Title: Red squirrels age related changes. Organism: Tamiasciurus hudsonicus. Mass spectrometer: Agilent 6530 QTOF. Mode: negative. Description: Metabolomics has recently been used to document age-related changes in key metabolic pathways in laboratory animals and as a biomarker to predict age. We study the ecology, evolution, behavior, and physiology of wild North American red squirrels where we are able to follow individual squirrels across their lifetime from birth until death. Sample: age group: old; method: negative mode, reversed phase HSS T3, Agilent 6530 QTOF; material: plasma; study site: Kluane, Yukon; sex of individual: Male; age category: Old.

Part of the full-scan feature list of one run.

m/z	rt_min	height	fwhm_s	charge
599.320	27.10	1.1e4	23	1
655.507	27.11	3.1e3	7	1
913.662	27.16	2.2e3	8	-
845.675	27.17	7.3e3	8	1
835.646	27.19	2.2e3	8	1
102.942	27.21	2.9e3	6	-
259.872	27.28	1.7e3	73	-
910.655	27.34	2.9e3	9	1
164.923	27.34	2.0e3	53	-
886.655	27.46	4.1e3	8	1
784.578	27.48	3.5e3	7	1
752.550	27.58	1.1e4	7	1
656.576	27.58	5.8e3	7	1
666.603	27.59	3.3e3	7	-
861.544	27.61	2.0e3	38	1
860.538	27.66	5.9e3	36	-
284.878	27.66	2.5e3	80	-
230.871	27.68	2.9e3	177	-
859.535	27.71	1.2e4	36	-
778.567	27.78	3.1e3	7	1
102.944	27.87	2.8e3	4	-
859.689	27.98	7.7e3	9	1
849.664	27.98	2.0e3	10	1
927.677	27.99	2.4e3	8	1
101.025	28.01	2.8e3	4	-
164.925	28.15	2.1e3	4	-
102.942	28.24	3.1e3	17	-
101.025	28.26	2.7e3	10	-
799.595	28.33	2.0e3	8	-
798.592	28.36	3.7e3	8	-
102.945	28.41	2.6e3	8	-
164.924	28.41	2.2e3	36	-
766.566	28.48	4.7e3	9	1
670.592	28.49	2.5e3	8	1
680.621	28.51	1.7e3	7	1
188.903	28.66	1.7e3	168	-
102.943	28.81	2.8e3	9	-
218.958	28.90	1.8e3	141	-
164.921	29.20	1.7e3	3	-
102.943	29.39	2.7e3	14	-
153.869	29.42	1.8e3	34	-
164.924	29.45	1.9e3	41	-
684.606	29.57	3.2e3	9	-
780.582	29.58	5.3e3	9	1
694.636	29.58	1.8e3	10	1
164.925	29.72	1.7e3	5	-
164.923	29.72	1.7e3	6	-
